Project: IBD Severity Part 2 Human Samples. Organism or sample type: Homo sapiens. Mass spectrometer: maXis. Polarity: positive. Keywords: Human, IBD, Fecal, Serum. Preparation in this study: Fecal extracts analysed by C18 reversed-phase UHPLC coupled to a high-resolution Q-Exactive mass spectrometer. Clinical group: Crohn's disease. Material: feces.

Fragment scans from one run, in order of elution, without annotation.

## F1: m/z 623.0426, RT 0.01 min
540.007	999
477.990	364
558.016	279
475.993	191
393.970	148
455.991	123
415.971	110
413.978	99
541.009	97
331.954	83
351.958	70
457.984	64
478.984	49
353.957	45
333.948	43
289.943	40
416.961	39
291.938	39

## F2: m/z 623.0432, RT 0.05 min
540.005	999
477.989	459
558.017	308
475.992	236
393.971	175
415.971	153
455.987	147
541.011	135
413.975	131
289.944	77
331.954	70
457.982	70
351.959	64
478.983	49

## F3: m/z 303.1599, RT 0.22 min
213.123	999
123.092	640
303.156	213
122.083	153
214.125	128
100.075	78
211.107	69
237.123	66
195.113	63
137.070	54
151.085	46
153.104	43
199.109	43
163.086	42
136.099	42
124.095	40
114.090	39
122.925	36
108.068	35
165.102	33
121.075	33
301.139	33

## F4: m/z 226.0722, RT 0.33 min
142.086	999
70.065	634
96.081	281
114.055	141
123.045	80
114.091	73
110.071	71
95.049	49
163.061	45
98.059	43
71.070	43
170.080	40
109.051	40
136.076	40
97.088	39
107.070	35
125.071	35
164.073	35
135.092	33
91.052	32
126.090	32

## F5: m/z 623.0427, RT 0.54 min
540.007	999
477.989	364
558.016	332
455.986	228
475.996	226
393.971	190
541.008	123
331.952	115
413.976	108
415.970	108
457.984	69
351.958	64
373.964	50
290.927	48
291.940	46
353.956	46
559.017	45
287.949	45

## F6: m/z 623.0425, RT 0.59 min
540.006	999
477.987	363
558.016	315
475.994	213
393.971	191
455.989	149
415.972	136
413.978	110
541.012	109
457.982	76
331.955	65
351.962	44
289.943	44
478.993	41

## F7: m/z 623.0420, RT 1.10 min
540.006	999
477.991	392
558.017	345
475.993	215
393.970	206
455.989	157
541.008	134
415.974	123
413.980	113
331.952	99
478.992	62
333.952	52
457.981	49
351.964	49
289.944	48

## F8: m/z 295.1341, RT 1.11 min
136.061	999
120.081	252
84.044	153
84.080	91
136.111	69
248.167	67
70.995	65
110.068	65
215.094	64
103.055	60
91.053	54

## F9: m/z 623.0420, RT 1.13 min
623.033	999
540.006	993
477.989	327
558.016	313
475.993	179
455.988	163
393.971	154
415.973	147
413.977	112
541.006	98
331.951	85
351.960	72
457.986	63
269.938	58
559.022	58
289.944	51
478.987	47
333.948	46
125.991	43
373.966	41

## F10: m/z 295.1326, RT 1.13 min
136.062	999
120.081	735
84.958	121
84.046	116
86.095	85
107.051	74
203.081	70
121.085	63
161.066	62
191.081	60
164.090	52

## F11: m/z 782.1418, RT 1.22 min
144.081	999
161.106	327
622.029	152
157.085	69
145.085	46
623.037	46
117.072	44

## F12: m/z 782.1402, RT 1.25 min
144.081	999
622.030	326
161.106	303
145.083	253
623.042	75
162.110	55
157.084	37
175.033	32

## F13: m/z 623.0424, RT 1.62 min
540.007	999
477.988	328
558.018	322
455.988	201
475.996	176
393.971	142
541.011	119
331.954	101
415.972	99
351.960	91
413.978	76
353.958	45

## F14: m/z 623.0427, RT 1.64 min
540.006	999
477.990	388
558.016	379
393.970	239
475.995	212
455.989	201
415.972	182
413.976	129
541.007	105
331.955	95
351.961	90
478.990	63
289.942	60
457.981	60
125.991	55
559.017	54
395.966	46

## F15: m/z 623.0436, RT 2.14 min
540.007	999
477.992	424
558.019	296
475.991	190
455.987	189
393.970	182
541.008	135
415.973	114
331.954	101
351.962	93
413.976	91
395.968	61

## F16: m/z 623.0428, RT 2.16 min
540.006	999
477.989	376
558.015	356
455.985	190
393.971	184
475.994	169
541.009	128
415.972	122
331.954	91
413.975	87
289.945	72
457.981	54
287.949	52
351.959	52
353.956	47

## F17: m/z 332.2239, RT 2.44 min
173.128	999
74.060	447
128.106	371
101.071	257
72.080	224
86.098	202
110.095	148
84.080	137
161.067	127
116.072	118
73.084	103
174.131	99
148.059	97
146.057	89
129.102	80
205.106	78
137.081	74
189.104	74
148.076	73
207.074	70
159.094	69
187.142	68

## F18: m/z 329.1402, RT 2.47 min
161.071	999
149.070	755
233.091	635
165.065	629
176.094	616
207.077	606
187.086	604
211.071	512
150.078	400
164.093	383
189.102	371
195.076	348
135.055	329
279.097	321
137.072	313
181.060	310
163.085	288
147.057	285
175.085	283
159.090	271
179.082	262
205.096	249

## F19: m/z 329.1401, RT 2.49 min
161.071	999
233.092	746
149.070	736
211.071	586
176.094	536
165.067	480
187.086	462
207.076	458
279.097	409
135.055	403
195.076	358
164.093	340
150.078	328
151.086	313
189.102	310
163.086	310
175.087	300
205.097	267
181.059	243
147.055	237
160.073	234
177.101	222

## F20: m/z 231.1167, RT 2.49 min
143.073	999
158.096	722
130.065	372
168.081	283
156.081	205
144.077	143
157.088	136
167.074	118
154.064	98
129.069	84
115.053	82
142.065	77
117.055	69
146.059	66
169.088	65
105.072	59
155.058	57
84.958	55
131.084	54
131.071	50
118.065	48
128.059	45

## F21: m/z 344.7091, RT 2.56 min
187.143	999
255.107	545
86.097	536
187.109	364
74.060	281
112.087	188
115.085	180
225.173	167
143.118	167
272.133	159
188.144	155
142.086	122
203.136	111
142.125	96
169.097	96
213.086	95
140.082	91
342.214	87
169.133	84
188.072	83
256.113	77
246.143	75

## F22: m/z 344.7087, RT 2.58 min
187.143	999
86.096	945
187.107	686
255.109	627
74.059	286
115.087	215
272.133	200
342.218	174
201.124	157
143.116	151
225.170	132
340.193	126
72.080	123
142.085	122
169.098	116
290.146	115
188.070	114
120.081	113
169.131	113
256.112	104
188.148	103
229.123	101

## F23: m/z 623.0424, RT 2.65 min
540.007	999
558.017	452
477.989	408
475.991	214
393.971	205
455.989	153
541.011	148
415.974	125
351.963	122
331.956	101
413.977	95
329.957	72
478.982	69
457.985	64
333.954	50
353.956	50

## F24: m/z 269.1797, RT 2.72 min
105.069	999
133.101	815
119.085	727
93.070	661
91.054	644
147.116	602
107.085	571
95.084	539
179.107	454
109.101	400
81.070	386
173.132	379
131.084	326
149.096	304
67.054	279
145.100	275
121.101	260
175.112	260
135.115	257
135.080	236
117.068	232
106.073	228

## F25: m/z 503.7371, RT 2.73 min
315.134	999
478.197	281
269.128	212
203.102	167
461.165	114
201.123	106
489.168	94
254.116	82
357.175	63
316.133	57
433.177	47
320.182	45
129.103	42
443.162	41
479.197	38
298.101	35
389.188	35
432.201	33
244.090	30
501.226	29
501.283	28
502.234	28

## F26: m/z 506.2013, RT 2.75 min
315.134	999
269.128	809
136.076	450
254.118	376
119.073	342
298.107	276
316.136	225
252.103	197
270.129	141
478.194	135
433.174	123
146.059	92
280.095	87
387.171	83
461.169	83
256.095	82
176.070	80
255.119	74
299.109	64
107.049	56
86.097	55
489.162	55

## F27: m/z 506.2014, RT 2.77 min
315.134	999
269.129	841
119.073	441
254.119	367
136.075	364
298.107	331
316.138	250
252.103	236
433.176	199
478.203	138
255.122	124
270.130	110
176.071	103
461.168	95
256.095	84
388.165	73
146.061	72
286.108	69
299.114	67
432.193	65
434.183	64
253.104	62

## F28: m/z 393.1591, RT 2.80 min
216.088	999
240.088	556
300.107	268
120.082	203
217.089	185
230.104	178
246.097	122
136.074	111
72.080	110
241.088	99
70.065	91
204.087	90
84.041	89
86.096	85
301.109	85
84.081	84
237.132	70
205.092	60
183.114	59
268.108	54
110.071	53
226.069	53

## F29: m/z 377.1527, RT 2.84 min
243.088	999
120.081	346
172.088	311
216.076	306
86.096	229
198.065	206
359.139	114
200.079	107
129.104	77
233.168	74
244.093	72
181.059	67
186.124	63
72.081	62
119.049	61
164.110	61
173.090	61
162.091	59
166.082	59
146.059	56
87.044	55
151.062	55

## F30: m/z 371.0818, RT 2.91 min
223.028	999
205.017	724
241.038	536
187.007	518
110.072	115
224.031	91
120.080	56
84.044	55
86.097	49
84.080	48
206.022	48
259.047	48
236.061	45
70.066	39
253.089	39
188.008	37
207.017	35
56.965	34
163.007	34
109.065	32
246.048	32
121.078	31

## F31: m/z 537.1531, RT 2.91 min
223.028	999
205.017	753
241.038	722
371.080	436
389.091	192
259.049	188
242.042	123
372.082	96
187.007	86
224.031	79
206.022	74
390.090	60
149.062	49
225.027	41
116.069	35
235.114	32
373.080	30
130.061	29
162.057	28
354.123	28
384.163	27
84.079	26

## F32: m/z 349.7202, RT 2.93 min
253.166	999
156.011	521
140.018	455
270.192	400
125.046	360
70.064	327
86.096	295
290.152	292
72.081	257
187.143	243
152.071	226
168.064	202
260.139	190
120.079	178
129.101	176
261.144	137
244.145	133
215.139	124
225.172	124
188.148	120
331.075	120
84.082	118

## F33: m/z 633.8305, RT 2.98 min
187.108	999
300.155	184
188.113	109
86.095	106
288.155	95
187.070	92
159.074	64
301.164	55
585.318	53
70.064	52
371.191	51
225.095	43
631.215	43
372.189	42
615.804	37
171.109	35
254.105	31
272.165	31
630.273	31
616.298	29
116.071	28
445.175	27

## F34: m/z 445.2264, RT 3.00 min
86.095	999
199.180	696
185.163	319
227.175	297
72.081	161
120.082	160
250.108	120
219.135	115
200.185	114
70.066	101
129.101	98
213.157	97
201.124	94
186.119	92
244.095	88
403.140	85
136.075	81
138.052	79
271.120	79
226.116	74
141.101	72
309.128	72

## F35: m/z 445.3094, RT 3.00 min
86.096	999
199.181	876
227.174	288
72.081	257
200.182	216
136.076	204
185.164	167
110.072	119
323.180	117
219.131	115
70.066	110
120.080	108
102.053	89
228.176	76
163.080	74
201.123	74
186.127	69
84.080	68
97.032	67
129.104	63
182.055	60
116.071	57

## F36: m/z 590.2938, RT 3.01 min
213.124	999
214.125	179
116.074	116
250.128	86
253.171	83
314.167	75
84.081	74
229.156	71
187.146	68
70.064	67
588.273	66
366.679	65
590.301	63
200.137	62
297.159	61
466.190	59
464.224	58
298.134	57
180.099	56
200.102	56
131.088	54
229.115	54

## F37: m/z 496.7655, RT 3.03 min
86.096	999
199.181	761
227.175	349
494.206	330
229.153	231
173.130	216
495.176	205
495.219	173
488.245	160
267.103	150
352.159	149
449.176	149
489.190	145
201.129	144
147.079	140
70.066	139
169.133	134
371.676	127
300.112	122
218.092	121
259.148	119
377.136	119

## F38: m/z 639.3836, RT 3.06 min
213.124	999
185.129	240
314.171	238
214.127	160
70.065	125
315.176	94
86.096	87
316.171	87
183.147	76
229.116	66
157.133	64
215.140	58
428.248	53
515.227	53
462.148	52
427.255	51
619.281	51
187.146	51
156.075	50
327.204	50
211.144	49
269.149	48

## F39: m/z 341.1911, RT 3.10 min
136.111	999
176.070	871
86.095	727
323.177	710
134.095	517
214.088	509
84.080	498
81.072	408
269.127	381
70.066	356
202.090	351
200.073	343
108.081	302
243.123	272
204.063	267
281.132	264
266.176	256
110.070	253
94.063	248
177.070	245
227.090	242
123.051	237

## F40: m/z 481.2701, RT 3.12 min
110.071	999
120.081	307
156.076	267
269.162	222
183.109	173
129.103	168
348.163	166
479.254	160
320.172	148
70.065	146
72.078	137
86.098	123
317.122	122
209.140	112
251.149	109
263.107	104
217.092	101
83.061	100
233.113	100
201.123	95
253.138	93
257.081	89

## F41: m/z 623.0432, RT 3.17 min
540.007	999
477.989	433
558.015	324
475.993	240
393.971	205
455.987	191
415.972	155
331.956	112
351.963	110
541.004	110
413.975	101
457.982	63
289.943	59
269.935	53
125.990	50

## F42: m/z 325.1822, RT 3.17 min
164.070	999
136.076	863
137.080	125
182.083	104
124.074	94
91.053	81
165.075	80
96.082	75
126.091	67
176.042	59
149.113	57
166.024	52
262.118	49
140.072	49
122.059	46
244.070	44
148.081	43
184.075	41
138.089	38
209.094	37
218.041	37
134.093	36

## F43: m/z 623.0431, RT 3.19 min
540.006	999
477.990	346
558.019	276
393.971	175
455.988	170
475.993	165
541.012	127
413.976	114
415.971	98
331.955	70
351.959	65
478.986	54
457.981	52
289.942	48
291.938	44
352.948	40

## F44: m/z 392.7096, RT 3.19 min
209.104	999
120.080	875
322.187	727
166.086	417
376.196	285
192.075	229
166.061	145
136.078	142
121.083	137
279.142	126
110.071	125
84.045	122
129.102	111
304.180	108
251.152	106
180.104	102
181.103	100
210.107	99
377.202	93
298.138	87
231.113	87
323.191	81

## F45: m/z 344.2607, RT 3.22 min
86.096	999
72.081	159
185.168	101
137.059	79
175.040	68
170.061	67
91.053	65
225.079	64
123.048	63
134.056	59
199.179	58
87.099	57
149.092	57
168.099	54
84.080	52
205.038	51
152.054	51
324.122	50
235.072	48
217.082	46
199.082	45
157.088	44

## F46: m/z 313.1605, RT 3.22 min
120.081	999
151.007	285
103.055	239
132.996	216
187.028	197
169.018	196
161.998	193
152.009	177
193.015	158
121.084	114
134.001	106
197.015	105
91.052	102
56.965	88
164.985	82
180.008	76
118.066	71
93.056	67
116.070	66
105.068	64
119.074	63
131.017	62

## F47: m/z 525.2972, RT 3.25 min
86.096	999
187.109	853
129.102	691
110.071	661
84.081	537
130.089	511
120.080	507
101.070	432
131.084	391
322.193	372
136.077	364
197.122	345
434.131	338
326.175	331
181.102	319
480.159	319
156.075	312
294.178	304
443.210	293
72.080	285
144.067	285
234.103	285

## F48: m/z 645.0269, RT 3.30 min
456.282	999
642.393	710
643.394	467
438.268	449
642.284	442
187.105	409
242.151	387
541.703	337
642.161	322
180.107	304
643.327	297
457.279	286
123.041	279
344.197	253
547.186	253
259.124	250
401.228	239
626.289	228
351.175	224
285.152	221
213.161	206
538.274	206

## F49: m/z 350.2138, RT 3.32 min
120.081	999
146.062	113
86.096	105
330.214	103
204.101	82
146.131	61
214.090	60
179.118	59
144.077	58
189.102	52
313.937	52
188.073	51
70.065	51
120.008	51
180.104	51

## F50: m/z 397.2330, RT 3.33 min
173.128	999
86.096	528
129.102	411
244.130	278
226.117	218
120.080	201
84.080	180
391.200	179
373.185	154
201.122	120
174.136	86
233.163	77
209.090	75
128.105	70
60.045	68
304.166	68
261.160	67
231.147	64
276.174	62
87.099	60
227.126	59
197.166	57

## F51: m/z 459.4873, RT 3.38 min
136.076	999
110.071	795
120.080	728
237.123	557
235.118	331
84.045	326
129.101	294
285.135	280
86.097	273
147.112	260
283.143	257
166.060	242
70.065	227
74.060	224
265.116	205
246.183	196
193.098	185
130.086	161
219.110	148
101.070	142
84.079	142
180.101	132

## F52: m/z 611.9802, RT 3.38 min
237.124	999
265.117	611
235.120	464
524.263	393
89.060	382
463.758	374
609.307	317
120.078	303
279.131	283
475.919	272
594.255	272
238.128	260
589.328	249
610.306	246
442.893	238
610.264	232
609.188	224
412.188	215
86.096	212
84.080	207
382.203	201
481.750	198

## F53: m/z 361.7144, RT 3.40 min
129.102	999
173.128	920
86.096	641
120.081	391
226.118	344
244.131	296
84.081	264
128.108	165
209.091	143
304.167	106
279.169	90
87.054	83
130.104	82
184.110	78
294.181	73
174.131	60
132.101	59
258.160	54
227.107	45
245.133	42
60.045	40
201.125	34

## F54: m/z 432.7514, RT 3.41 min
216.123	999
430.243	305
159.070	182
217.127	155
288.135	145
86.096	124
173.128	115
156.077	111
431.241	107
243.066	104
129.101	98
84.081	98
123.118	88
289.135	86
131.080	85
306.136	81
244.129	75
335.084	75
115.040	71
317.119	66
188.069	66
373.188	59

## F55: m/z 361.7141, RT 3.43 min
129.102	999
173.128	915
120.080	705
86.096	530
226.119	344
244.129	325
84.080	248
209.093	185
304.168	111
180.107	95
279.169	88
132.099	81
128.104	79
155.119	77
248.181	76
184.108	73
181.103	72
174.133	71
130.103	69
87.053	65
238.045	60
168.096	59

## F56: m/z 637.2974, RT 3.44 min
452.218	999
453.220	462
478.202	287
311.137	269
619.280	248
166.085	194
338.124	188
313.155	161
337.115	140
312.146	134
213.130	125
164.069	122
287.141	121
86.097	116
339.135	114
593.291	110
385.138	104
297.121	102
479.201	101
307.159	88
313.125	82
120.080	81

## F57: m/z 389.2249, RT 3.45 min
188.069	999
86.096	579
146.060	380
144.081	195
157.134	173
189.075	161
159.092	159
107.048	101
118.067	76
110.071	75
70.065	70
160.094	64
194.108	64
205.100	62
120.079	61
72.079	59
227.086	58
83.084	58
147.064	49
167.090	48
132.074	44
170.025	44

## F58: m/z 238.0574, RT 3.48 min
179.041	999
178.032	398
161.029	202
160.023	156
176.016	138
180.039	100
109.011	70
192.046	67
134.060	62
193.017	52

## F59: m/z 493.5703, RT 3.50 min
237.123	999
110.072	823
136.076	594
120.081	479
235.119	220
485.720	220
74.060	213
382.186	202
86.097	200
238.126	199
263.139	188
70.065	172
257.143	156
265.119	150
369.173	145
129.104	118
207.124	117
441.193	116
284.152	110
491.270	110
201.127	109
169.096	107

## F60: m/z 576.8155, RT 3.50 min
286.178	999
169.098	364
287.179	262
322.189	231
575.291	162
263.139	139
189.124	124
209.101	121
181.105	120
217.083	101
574.185	80
323.192	78
518.271	76
159.095	72
573.317	70
120.081	70
215.138	68
528.239	67
229.120	65
415.129	65
425.218	63
213.161	60
